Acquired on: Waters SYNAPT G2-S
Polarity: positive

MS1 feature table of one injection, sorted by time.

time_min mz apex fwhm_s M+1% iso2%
4.97 442.0570 1.2e3 20 - -
4.97 207.0323 9.3e2 49 - -
4.97 283.0491 8.8e2 20 - -
4.97 552.3085 7.9e2 42 - -
4.97 389.0545 7.8e2 17 - -
4.97 360.9748 7.0e2 24 - -
4.97 282.0512 6.6e2 77 - -
4.97 413.9784 6.1e2 20 - -
4.97 521.9816 6.0e2 15 - -
4.97 764.2093 5.5e2 65 - -
4.97 517.9878 5.2e2 20 - -
4.97 430.0872 4.8e2 50 - -
4.97 356.9802 3.4e2 20 - -
5.05 179.0403 1.1e3 17 - -
5.05 429.0881 9.5e2 65 - -
5.05 358.9792 9.2e2 24 - -
5.05 395.0475 9.0e2 20 - -
5.05 285.0469 8.5e2 20 - -
5.05 342.0172 8.4e2 74 - -
5.05 450.0458 7.2e2 20 - -
5.05 495.0599 6.6e2 20 - -
5.05 553.0581 6.1e2 15 - -
5.05 464.9862 4.4e2 24 - -
5.05 431.0876 3.1e2 35 - -
5.11 353.2471 1.1e3 50 - -
5.11 357.0665 9.1e2 214 - -
5.11 212.1399 7.4e2 45 - -
5.11 503.0492 6.4e2 17 - -
5.11 283.1735 6.0e2 42 - -
5.11 389.2650 5.4e2 37 - -
5.11 468.9760 4.6e2 20 - -
5.11 150.0761 3.3e2 28 - -
5.19 416.0353 9.4e2 94 - -
5.19 503.1063 6.7e2 126 - -
5.19 371.2555 5.7e2 69 - -
5.19 297.2163 5.4e2 97 - -
5.19 310.1965 5.0e2 37 - -
5.19 343.0141 4.4e2 65 - -
5.24 666.3775 8.4e2 65 - -
5.24 327.2008 7.8e2 90 - -
5.24 330.2278 5.1e2 89 - -
5.24 652.4092 4.7e2 134 - -
5.24 705.1201 4.6e2 32 - -
5.24 476.3028 4.5e2 57 - -
5.24 415.2529 3.4e2 28 - -
5.24 337.2730 3.1e2 33 - -
5.32 197.0058 1.5e3 20 - -
5.32 218.9886 1.3e3 24 - -
5.32 261.1302 9.8e2 74 - -
5.32 258.1701 8.7e2 28 - -
5.32 324.9867 5.4e2 42 - -
5.32 101.0600 5.1e2 49 - -
5.32 708.1282 4.9e2 37 - -
5.32 125.1076 4.8e2 77 - -
5.32 276.1265 4.6e2 28 - -
5.32 290.1426 4.3e2 28 - -
5.32 187.1458 3.5e2 45 - -
5.32 336.1732 3.2e2 17 - -
5.32 388.2519 3.1e2 49 - -
5.32 371.1006 3.1e2 62 - -
5.32 782.7197 2.4e2 20 - -
5.38 458.4707 1.4e3 74 - -
5.38 273.1676 1.2e3 74 - -
5.38 160.1332 1.1e3 20 - -
5.38 305.1582 8.4e2 44 - -
5.38 331.2083 8.0e2 94 - -
5.38 318.2270 6.7e2 20 - -
5.38 270.9389 6.4e2 17 - -
5.38 837.2234 6.3e2 70 - -
5.38 722.5184 5.3e2 33 - -
5.38 166.1594 5.1e2 126 - -
5.38 241.2358 4.7e2 40 - -
5.38 388.3916 4.6e2 28 - -
5.38 111.0919 4.4e2 126 - -
5.38 371.3264 3.5e2 25 - -
5.44 308.1854 1.4e3 77 - -
5.44 294.1000 7.0e2 17 - -
5.44 310.2049 6.8e2 37 - -
5.44 689.1976 6.2e2 129 - -
5.44 804.2414 4.3e2 62 - -
5.44 253.1436 2.1e2 33 - -
5.52 138.0552 1.4e3 13 - -
5.52 334.3372 1.1e3 85 - -
5.52 666.3831 1.1e3 37 - -
5.52 385.2761 9.5e2 42 - -
5.52 114.8933 9.2e2 53 - -
5.52 207.1127 6.0e2 36 - -
5.52 195.1220 5.4e2 159 - -
5.52 710.2009 4.5e2 77 - -
5.52 191.0558 4.3e2 114 - -
5.52 322.1329 3.8e2 37 - -
5.52 195.1581 3.3e2 32 - -
5.52 441.2394 3.0e2 17 - -
5.52 664.4653 2.7e2 40 - -
5.58 198.1234 8.6e2 20 - -
5.58 688.1882 8.1e2 28 - -
5.58 612.1927 8.1e2 49 - -
5.58 780.1428 6.3e2 60 - -
5.58 306.3063 6.1e2 176 - -
5.58 307.1236 5.4e2 28 - -
